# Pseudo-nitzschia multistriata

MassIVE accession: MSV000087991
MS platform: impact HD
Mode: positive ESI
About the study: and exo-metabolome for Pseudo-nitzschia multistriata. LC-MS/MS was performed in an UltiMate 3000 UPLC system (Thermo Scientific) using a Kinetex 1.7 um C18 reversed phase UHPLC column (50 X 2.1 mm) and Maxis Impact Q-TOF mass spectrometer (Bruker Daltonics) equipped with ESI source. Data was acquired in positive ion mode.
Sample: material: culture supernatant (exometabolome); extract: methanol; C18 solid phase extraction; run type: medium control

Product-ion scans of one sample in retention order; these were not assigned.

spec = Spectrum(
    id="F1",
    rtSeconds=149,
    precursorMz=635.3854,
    peak_mz=np.array([87.000,89.015,90.019,102.998,104.001,117.053,122.033,131.034,133.050,134.054,147.032,163.065,175.068,177.083,178.088,191.064,207.098,221.116,235.096]),
    int=np.array([13,71,3,49,3,4,4,8,100,6,14,3,8,33,5,7,3,6,6])
)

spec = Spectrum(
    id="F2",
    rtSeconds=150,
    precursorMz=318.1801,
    peak_mz=np.array([89.015,106.025,107.046,118.048,119.049,123.042,123.079,124.075,125.078,132.009,133.052,142.089,157.069,159.084,163.043,220.110,225.079,241.077,242.117,316.175,316.204,318.179]),
    int=np.array([7,50,6,34,6,7,21,100,10,17,5,14,6,6,7,8,6,6,20,8,10,40])
)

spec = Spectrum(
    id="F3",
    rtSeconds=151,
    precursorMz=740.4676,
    peak_mz=np.array([86.999,89.016,131.035,133.050,134.054,175.068,177.083,219.100,221.115,265.145,309.175,447.199,448.201,723.441,724.445,740.470]),
    int=np.array([7,46,8,100,7,7,46,3,10,5,4,18,4,15,5,12])
)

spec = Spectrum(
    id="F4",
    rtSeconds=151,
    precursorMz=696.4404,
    peak_mz=np.array([87.000,89.016,90.020,99.002,102.998,122.034,131.034,133.050,134.052,167.063,175.067,177.083,221.114,249.116,353.198,447.199,448.201,449.200,501.354,679.415,680.421,696.438]),
    int=np.array([8,55,3,4,8,9,9,100,6,4,5,46,8,3,3,70,13,4,7,11,5,11])
)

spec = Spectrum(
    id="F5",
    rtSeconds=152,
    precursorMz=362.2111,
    peak_mz=np.array([72.980,89.016,102.026,109.025,122.035,123.043,123.079,124.045,133.050,135.046,135.081,149.061,161.063,177.084,185.066,201.068,202.079,217.135,360.177,360.206,360.238,362.213]),
    int=np.array([28,100,15,10,16,12,10,13,71,13,9,10,12,31,9,10,11,11,11,17,16,30])
)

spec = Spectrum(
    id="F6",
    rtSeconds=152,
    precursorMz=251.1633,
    peak_mz=np.array([81.024,84.036,91.011,102.050,103.053,105.029,107.045,109.027,119.046,121.064,123.043,123.080,124.075,125.078,128.071,131.050,143.052,144.918,145.067,149.064,171.934,173.932]),
    int=np.array([10,8,4,59,4,4,16,4,4,4,4,24,100,11,7,4,4,4,4,4,8,7])
)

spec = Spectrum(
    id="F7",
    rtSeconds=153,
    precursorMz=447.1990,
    peak_mz=np.array([80.999,89.016,122.034,123.041,124.046,133.050,137.047,139.063,167.063,177.084,191.102,197.036,206.101,207.022,219.101,221.117,225.035,250.121,281.102,447.200]),
    int=np.array([5,7,100,42,5,6,8,37,10,6,9,7,4,12,8,4,6,4,9,81])
)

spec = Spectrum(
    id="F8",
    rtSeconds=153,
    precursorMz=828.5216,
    peak_mz=np.array([87.000,89.016,131.034,133.050,134.054,175.067,177.083,178.087,219.099,221.115,265.145,309.175,447.198,811.496,812.499,828.521]),
    int=np.array([8,46,9,100,9,8,45,4,4,13,6,4,5,15,5,20])
)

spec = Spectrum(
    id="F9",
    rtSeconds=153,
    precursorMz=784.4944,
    peak_mz=np.array([89.016,93.011,102.998,106.025,131.033,132.008,133.051,134.054,165.059,177.084,221.115,309.161,317.134,343.115,351.174,417.156,435.172,436.174,447.202,457.150,767.460,784.490]),
    int=np.array([64,8,9,8,10,8,100,10,9,52,9,7,9,17,8,14,9,8,21,32,10,15])
)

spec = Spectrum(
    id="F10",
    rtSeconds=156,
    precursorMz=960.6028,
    peak_mz=np.array([87.000,89.015,90.019,117.053,131.035,133.050,134.053,175.067,177.083,178.088,219.100,221.113,265.144,309.175,353.200,397.232,447.198,943.582,944.577,960.603]),
    int=np.array([9,41,5,5,12,100,6,9,51,5,6,13,4,6,4,4,5,12,5,29])
)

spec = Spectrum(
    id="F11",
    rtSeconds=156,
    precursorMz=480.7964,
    peak_mz=np.array([89.016,102.997,110.031,122.034,123.041,124.049,125.056,133.050,167.062,177.083,207.072,221.115,249.114,253.091,254.098,281.088,282.093,283.154,478.212,478.252,479.173,479.268]),
    int=np.array([21,8,43,14,76,100,6,32,8,16,6,23,11,27,9,9,10,7,9,7,81,12])
)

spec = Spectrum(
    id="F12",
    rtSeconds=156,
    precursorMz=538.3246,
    peak_mz=np.array([72.981,80.008,87.000,89.016,102.026,111.035,122.033,123.041,124.044,131.035,133.050,134.054,135.045,146.061,155.070,177.083,221.114,239.128,283.159,284.168,535.273,536.280]),
    int=np.array([8,10,11,70,14,5,11,7,16,9,100,5,6,6,5,40,11,6,6,9,8,9])
)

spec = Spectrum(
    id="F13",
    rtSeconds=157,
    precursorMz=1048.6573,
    peak_mz=np.array([86.999,89.015,113.020,131.034,133.050,134.053,175.067,177.083,178.085,219.098,221.115,235.082,239.127,261.130,265.146,371.180,441.253,573.352,622.031,1031.628,1045.511,1048.653]),
    int=np.array([14,42,5,9,100,6,11,56,5,7,11,4,5,5,5,4,4,4,5,7,5,25])
)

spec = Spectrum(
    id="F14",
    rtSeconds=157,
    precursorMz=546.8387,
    peak_mz=np.array([86.999,89.016,99.003,102.998,113.020,122.034,123.042,124.045,133.050,134.053,137.061,153.059,167.069,175.067,177.084,249.118,278.169,283.156,527.227,544.279,545.209,545.241]),
    int=np.array([14,65,11,23,9,27,12,11,100,10,8,11,12,9,46,12,17,13,10,9,24,26])
)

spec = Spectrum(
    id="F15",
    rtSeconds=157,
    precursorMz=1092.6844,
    peak_mz=np.array([86.999,89.016,131.035,133.051,134.055,175.067,177.084,178.089,191.063,219.098,221.116,263.131,265.143,277.109,307.168,327.184,353.203,439.242,739.297,1075.652,1076.664,1092.692]),
    int=np.array([9,35,13,100,11,9,44,5,5,5,9,5,6,5,5,5,7,6,5,10,5,26])
)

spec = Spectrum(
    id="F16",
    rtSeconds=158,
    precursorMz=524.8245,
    peak_mz=np.array([89.016,102.050,109.025,122.034,123.041,123.080,124.048,125.059,133.052,151.043,153.059,161.064,163.079,167.061,177.084,207.078,224.144,253.096,522.289,522.326,523.256,523.292]),
    int=np.array([44,60,29,83,55,48,43,38,100,35,32,33,32,30,30,32,41,33,51,44,80,73])
)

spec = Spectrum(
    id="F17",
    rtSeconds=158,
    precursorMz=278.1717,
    peak_mz=np.array([91.010,105.029,115.015,117.031,129.033,141.036,155.053,178.049,179.056,191.058,192.064,193.074,203.060,204.067,205.075,206.079,217.077,218.085,219.088,233.110,234.114,278.173]),
    int=np.array([51,68,13,67,24,11,48,26,37,100,25,18,30,31,67,9,12,72,12,84,15,37])
)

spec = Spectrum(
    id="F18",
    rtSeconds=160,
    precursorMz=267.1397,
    peak_mz=np.array([81.024,95.043,105.029,107.044,119.010,119.048,121.063,123.042,129.034,131.049,133.064,135.045,145.066,149.064,157.033,158.040,163.080,185.032,192.148,193.014,221.012,249.011]),
    int=np.array([25,25,44,31,35,35,43,30,28,37,45,37,37,29,77,72,23,100,79,44,55,50])
)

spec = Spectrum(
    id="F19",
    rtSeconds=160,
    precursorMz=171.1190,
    peak_mz=np.array([68.000,71.997,83.040,89.027,91.010,93.027,95.044,103.013,109.059,115.017,116.023,117.030,123.045,125.971,128.025,129.032,141.040,145.041,145.065,154.033,155.028,171.120]),
    int=np.array([7,100,24,27,8,11,10,6,15,16,9,7,13,5,14,9,6,8,7,7,17,17])
)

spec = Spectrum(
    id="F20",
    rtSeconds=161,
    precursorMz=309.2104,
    peak_mz=np.array([73.017,81.024,99.002,105.029,107.046,109.025,117.032,119.047,121.063,123.043,131.049,133.065,135.045,137.060,145.066,147.083,157.070,159.085,161.064,173.102,290.195,307.137]),
    int=np.array([55,45,55,90,70,65,45,62,73,92,43,74,71,53,99,56,61,100,55,72,73,44])
)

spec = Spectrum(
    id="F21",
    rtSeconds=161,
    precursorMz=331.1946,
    peak_mz=np.array([95.043,97.023,105.030,107.044,109.025,119.046,121.065,123.043,125.059,131.050,133.065,135.045,142.087,143.051,145.068,147.083,149.062,153.060,159.086,171.085,329.180,331.195]),
    int=np.array([19,10,15,17,11,14,17,28,11,13,18,10,9,13,11,11,11,11,17,11,89,100])
)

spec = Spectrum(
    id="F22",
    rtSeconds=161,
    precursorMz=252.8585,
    peak_mz=np.array([93.002,105.029,107.045,119.047,121.063,123.044,131.050,133.065,135.045,137.060,144.918,145.069,146.916,147.084,149.061,171.933,172.932,173.932,223.845,225.844,250.860,252.859]),
    int=np.array([4,6,4,6,4,4,4,6,4,4,12,4,13,5,5,74,4,65,5,8,34,100])
)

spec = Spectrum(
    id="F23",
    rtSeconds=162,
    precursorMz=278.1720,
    peak_mz=np.array([91.010,105.029,115.015,117.031,129.034,141.035,155.053,178.049,179.057,191.058,192.064,193.073,203.060,204.067,205.075,206.079,217.077,218.085,219.088,233.110,234.113,278.172]),
    int=np.array([49,61,13,71,25,11,45,27,45,100,31,16,29,36,57,9,11,72,11,81,16,41])
)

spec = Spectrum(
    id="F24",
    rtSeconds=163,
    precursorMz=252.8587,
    peak_mz=np.array([93.002,95.043,105.028,107.046,109.061,119.047,121.027,123.043,135.082,137.061,144.918,146.916,147.084,149.061,159.083,171.934,173.931,189.099,223.846,225.845,250.861,252.859]),
    int=np.array([5,4,3,3,4,7,4,4,4,4,12,9,4,4,4,74,62,3,5,11,34,100])
)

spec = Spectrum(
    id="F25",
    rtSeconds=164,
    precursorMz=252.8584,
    peak_mz=np.array([93.002,105.030,144.918,146.917,171.933,172.934,173.931,223.847,225.845,227.844,250.861,252.859]),
    int=np.array([5,2,10,10,72,4,63,4,9,4,33,100])
)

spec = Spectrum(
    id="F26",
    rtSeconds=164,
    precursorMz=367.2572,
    peak_mz=np.array([93.027,95.043,99.002,107.045,109.025,119.047,121.063,123.043,131.050,133.066,135.045,137.061,145.067,147.047,147.083,149.064,157.068,161.065,165.060,171.086,205.094,365.185]),
    int=np.array([47,49,73,54,100,62,64,76,60,65,84,60,60,69,55,67,58,60,75,77,47,73])
)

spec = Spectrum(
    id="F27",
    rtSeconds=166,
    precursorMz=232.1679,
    peak_mz=np.array([91.011,105.029,115.016,117.031,128.025,129.034,141.035,142.042,153.037,155.052,178.049,190.050,191.058,192.064,202.051,203.060,204.066,205.074,206.080,217.077,218.085,219.089]),
    int=np.array([68,32,18,48,15,28,21,16,16,28,37,30,93,34,22,100,46,46,16,54,93,16])
)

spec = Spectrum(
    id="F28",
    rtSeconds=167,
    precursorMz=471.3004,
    peak_mz=np.array([81.024,84.035,102.050,103.053,123.079,124.083,128.070,184.142,302.180,424.299,471.301]),
    int=np.array([5,4,100,5,28,3,10,9,6,5,57])
)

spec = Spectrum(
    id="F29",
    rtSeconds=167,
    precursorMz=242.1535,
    peak_mz=np.array([79.007,81.024,83.039,93.027,95.042,97.022,105.029,107.045,109.024,111.041,119.048,121.063,123.043,138.093,139.077,156.107,163.119,164.076,180.146,206.129,224.139,242.154]),
    int=np.array([9,9,7,13,19,6,8,13,5,8,6,15,7,56,8,19,6,7,11,8,6,100])
)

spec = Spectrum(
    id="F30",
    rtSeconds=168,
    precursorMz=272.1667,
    peak_mz=np.array([79.008,81.024,87.000,95.043,99.997,105.029,107.045,109.025,109.061,111.041,115.000,116.004,119.047,121.064,123.042,123.080,125.059,132.030,133.065,135.044,135.080,157.068]),
    int=np.array([5,11,8,7,28,6,5,6,6,5,100,8,6,7,6,19,6,6,6,4,5,5])
)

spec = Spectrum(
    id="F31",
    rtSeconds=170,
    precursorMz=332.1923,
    peak_mz=np.array([81.024,93.027,95.043,105.029,107.045,109.061,118.047,119.048,121.063,123.043,123.080,124.075,125.078,131.049,133.066,145.068,147.083,149.062,157.070,161.103,256.134,332.195]),
    int=np.array([9,7,11,5,8,7,19,8,6,9,13,100,9,6,7,7,6,5,5,5,8,6])
)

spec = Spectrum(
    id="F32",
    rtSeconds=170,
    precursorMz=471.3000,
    peak_mz=np.array([95.042,102.050,107.046,109.024,111.040,121.062,122.032,123.041,123.079,128.070,135.045,135.080,147.083,149.064,153.059,159.085,161.065,163.080,169.057,169.128,226.157,471.300]),
    int=np.array([16,100,19,12,11,12,12,21,29,12,17,12,14,15,16,19,15,13,15,16,27,21])
)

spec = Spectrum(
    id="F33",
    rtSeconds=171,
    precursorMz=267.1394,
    peak_mz=np.array([79.007,81.025,91.010,93.027,105.029,107.045,109.025,109.061,119.048,121.063,123.043,133.066,135.044,135.081,137.060,145.067,147.046,147.083,149.063,157.069,175.082,207.057]),
    int=np.array([46,38,48,61,92,65,56,48,100,54,69,59,54,41,44,67,43,58,70,45,38,73])
)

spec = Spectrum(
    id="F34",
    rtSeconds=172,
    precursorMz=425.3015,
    peak_mz=np.array([81.024,93.026,95.042,102.050,109.025,111.041,117.052,119.047,121.063,123.043,123.080,125.059,128.071,135.082,137.061,145.068,149.061,153.057,159.085,161.064,175.083,423.227]),
    int=np.array([29,21,30,100,24,25,29,23,25,40,44,23,21,21,21,25,26,25,20,20,22,22])
)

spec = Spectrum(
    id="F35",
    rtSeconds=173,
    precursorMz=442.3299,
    peak_mz=np.array([97.023,107.047,109.025,109.061,115.036,117.053,121.064,123.042,123.079,133.065,135.045,137.062,139.041,143.071,145.067,149.100,151.041,153.057,167.077,175.083,175.104,179.076]),
    int=np.array([22,32,23,27,32,100,32,41,21,21,19,33,24,30,27,20,20,24,22,24,47,21])
)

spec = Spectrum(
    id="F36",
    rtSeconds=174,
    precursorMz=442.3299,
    peak_mz=np.array([95.042,97.022,107.046,109.025,109.062,111.041,117.052,119.048,121.063,123.042,135.045,137.063,143.072,145.067,147.080,149.062,153.059,159.087,163.082,175.104,185.103,205.098]),
    int=np.array([55,52,59,69,51,64,100,63,74,95,77,67,84,52,51,74,51,55,61,63,56,67])
)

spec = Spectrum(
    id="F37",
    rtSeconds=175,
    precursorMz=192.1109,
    peak_mz=np.array([91.010,92.014,109.025,118.028,119.012,120.014,192.111]),
    int=np.array([56,3,17,4,100,8,8])
)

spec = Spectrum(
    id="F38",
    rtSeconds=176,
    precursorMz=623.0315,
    peak_mz=np.array([269.917,287.931,289.926,331.940,333.934,351.948,353.945,393.961,395.958,413.969,415.963,455.982,457.978,475.988,477.985,540.003,541.008,558.014,621.356,623.032]),
    int=np.array([4,4,5,9,4,7,4,18,4,10,13,17,5,20,29,87,9,31,4,100])
)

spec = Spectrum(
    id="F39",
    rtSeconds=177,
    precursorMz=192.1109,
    peak_mz=np.array([91.010,92.013,109.025,118.027,119.012,120.016,192.112]),
    int=np.array([60,3,16,4,100,9,9])
)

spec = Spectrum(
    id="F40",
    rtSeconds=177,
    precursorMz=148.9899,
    peak_mz=np.array([64.989,79.007,91.010,92.990,93.026,95.042,105.006,105.028,106.032,111.006,117.032,119.048,120.994,122.004,123.980,130.029,132.007,133.066,135.021,148.990]),
    int=np.array([39,5,7,18,11,4,4,3,4,16,5,4,88,8,4,4,5,4,3,100])
)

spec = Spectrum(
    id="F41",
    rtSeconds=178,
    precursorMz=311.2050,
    peak_mz=np.array([81.024,93.027,95.043,97.023,105.029,107.046,109.025,109.061,119.046,121.063,123.043,123.079,131.049,133.065,137.061,145.068,149.064,157.069,159.085,163.081,195.111,209.091]),
    int=np.array([62,72,63,63,70,79,62,100,55,91,82,59,60,84,73,64,59,56,58,63,56,95])
)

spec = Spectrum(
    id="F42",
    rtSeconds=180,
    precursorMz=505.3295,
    peak_mz=np.array([105.030,109.026,119.011,121.027,123.043,135.046,137.061,145.068,149.063,159.086,161.067,192.110,195.112,249.127,251.103,253.155,255.140,276.177,277.121,279.075,503.314,505.330]),
    int=np.array([1,1,2,1,1,1,1,1,1,1,1,1,5,1,1,1,4,1,1,1,18,100])
)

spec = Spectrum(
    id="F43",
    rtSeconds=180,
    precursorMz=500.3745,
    peak_mz=np.array([99.038,109.060,111.040,115.036,117.052,119.047,121.063,123.043,123.079,133.065,135.046,139.040,147.084,149.063,149.099,151.079,157.068,165.058,175.084,175.101,195.111,255.136]),
    int=np.array([25,42,27,47,61,26,27,47,32,36,29,25,26,27,24,29,28,25,29,40,100,35])
)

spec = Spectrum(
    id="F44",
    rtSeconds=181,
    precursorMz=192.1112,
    peak_mz=np.array([71.997,91.011,92.015,93.026,103.014,105.028,109.024,109.061,110.026,115.016,117.028,119.013,119.047,120.015,121.064,122.036,135.046,137.022,137.062,147.047,161.062,175.082]),
    int=np.array([5,73,5,5,4,11,18,8,5,5,4,100,12,9,5,4,6,4,4,5,4,6])
)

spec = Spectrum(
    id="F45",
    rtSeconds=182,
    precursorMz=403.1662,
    peak_mz=np.array([91.010,93.027,105.029,119.011,120.015,121.027,129.018,137.025]),
    int=np.array([5,3,12,100,9,10,3,4])
)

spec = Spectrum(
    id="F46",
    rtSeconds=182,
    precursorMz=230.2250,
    peak_mz=np.array([69.022,81.026,83.041,91.011,95.006,95.044,105.029,107.045,109.061,110.064,127.075,130.086,131.051,142.044,153.035,155.030,155.053,173.066,197.015,212.039,228.245,230.222]),
    int=np.array([7,6,7,5,7,8,8,6,100,11,7,14,9,6,7,6,5,5,11,7,13,5])
)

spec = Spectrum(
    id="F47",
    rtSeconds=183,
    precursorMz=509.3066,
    peak_mz=np.array([105.029,109.061,119.011,123.042,133.065,135.046,137.061,139.041,145.067,149.063,149.100,159.087,165.060,195.112,196.115,225.172,255.140,271.170,506.330,507.243,507.292,509.306]),
    int=np.array([28,12,26,22,11,17,12,15,10,11,10,10,16,100,19,30,50,13,15,10,21,81])
)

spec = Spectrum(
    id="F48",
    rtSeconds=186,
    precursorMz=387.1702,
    peak_mz=np.array([79.008,91.010,93.026,98.942,105.029,106.032,119.011,121.027,121.063,123.043,325.257]),
    int=np.array([4,4,7,13,100,9,20,18,5,4,4])
)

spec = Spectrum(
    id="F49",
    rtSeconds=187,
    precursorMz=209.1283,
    peak_mz=np.array([79.008,91.011,95.044,105.028,107.046,119.047,121.027,123.043,135.045,137.025,137.060,151.043,151.081,153.057,155.074,167.077,179.078,180.082,193.096,194.103,195.105,209.129]),
    int=np.array([6,7,6,10,7,7,5,4,7,8,6,26,8,7,9,5,60,7,39,49,6,100])
)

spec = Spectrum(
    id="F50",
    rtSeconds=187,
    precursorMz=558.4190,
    peak_mz=np.array([87.000,95.043,98.943,109.061,111.042,115.036,117.052,119.048,121.064,123.042,127.039,133.052,145.069,149.063,153.058,159.085,161.066,165.060,171.108,175.105,233.152,333.151]),
    int=np.array([12,11,11,11,11,27,30,11,11,24,13,11,11,14,16,11,12,14,100,13,11,14])
)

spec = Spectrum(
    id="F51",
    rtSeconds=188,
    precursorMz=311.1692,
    peak_mz=np.array([107.045,109.061,111.004,119.011,121.063,123.044,125.023,153.022,163.081,181.022,181.093,191.080,209.092,210.096,237.090,263.145]),
    int=np.array([3,3,11,3,4,4,3,21,5,4,6,15,100,11,17,4])
)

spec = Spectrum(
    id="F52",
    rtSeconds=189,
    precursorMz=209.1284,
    peak_mz=np.array([91.011,93.027,105.029,107.044,119.047,122.023,123.043,135.045,137.025,137.050,138.033,139.040,151.043,151.080,155.075,179.078,180.082,192.111,193.096,194.103,195.107,209.129]),
    int=np.array([8,6,5,6,5,4,4,6,9,6,4,12,15,3,17,73,6,5,28,64,7,100])
)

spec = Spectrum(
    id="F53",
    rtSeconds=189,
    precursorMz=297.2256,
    peak_mz=np.array([81.024,91.011,93.027,95.042,105.029,107.045,109.061,119.047,121.063,123.043,123.079,131.050,132.008,133.065,135.081,137.061,145.068,147.083,148.990,149.100,159.049,161.101]),
    int=np.array([23,21,28,37,58,37,42,22,35,39,25,85,36,21,24,20,23,21,82,22,100,17])
)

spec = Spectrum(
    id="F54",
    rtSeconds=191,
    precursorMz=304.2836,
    peak_mz=np.array([91.011,92.014,212.213,213.216,304.284]),
    int=np.array([100,9,89,11,57])
)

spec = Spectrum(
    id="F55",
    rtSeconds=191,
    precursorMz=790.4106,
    peak_mz=np.array([331.117,332.120,387.183,388.187,389.189,409.166]),
    int=np.array([43,7,100,21,3,14])
)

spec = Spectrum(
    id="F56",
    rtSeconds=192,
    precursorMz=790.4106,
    peak_mz=np.array([331.117,332.121,387.183,388.187,389.191,409.166]),
    int=np.array([59,10,100,22,3,21])
)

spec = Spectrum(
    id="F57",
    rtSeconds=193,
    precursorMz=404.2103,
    peak_mz=np.array([83.004,95.043,101.018,105.028,119.012,121.063,133.065,147.083,149.062,174.986,175.988,183.147,193.000,227.023,231.055,275.050,276.055,331.117,332.120,387.184,401.278,402.284]),
    int=np.array([3,4,4,5,13,4,5,5,4,71,4,4,10,6,15,15,3,100,17,11,4,3])
)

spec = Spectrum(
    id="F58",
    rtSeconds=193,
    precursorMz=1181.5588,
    peak_mz=np.array([99.003,111.004,125.023,135.045,141.020,143.037,155.038,159.034,167.040,173.053,185.055,191.066,199.071,205.079,206.084,213.090,217.082,249.110,257.116,381.162,387.184,409.164]),
    int=np.array([10,6,10,5,20,7,100,8,7,37,7,13,12,18,6,29,6,7,5,9,6,9])
)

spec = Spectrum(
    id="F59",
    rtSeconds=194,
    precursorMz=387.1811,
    peak_mz=np.array([83.004,91.010,95.006,105.029,113.020,119.011,120.014,137.025,174.986,175.989,192.999,231.055,275.049,331.117,332.120]),
    int=np.array([3,4,3,5,3,100,9,3,46,3,4,6,7,21,4])
)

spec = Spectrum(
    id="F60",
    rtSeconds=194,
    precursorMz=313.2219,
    peak_mz=np.array([81.024,91.010,93.027,95.043,107.045,109.061,119.047,121.063,123.042,123.079,131.049,133.065,135.081,137.061,145.068,147.083,149.100,159.085,161.101,231.188,252.095,268.127]),
    int=np.array([48,30,38,89,59,67,36,100,49,45,30,46,66,29,33,55,56,28,38,27,32,73])
)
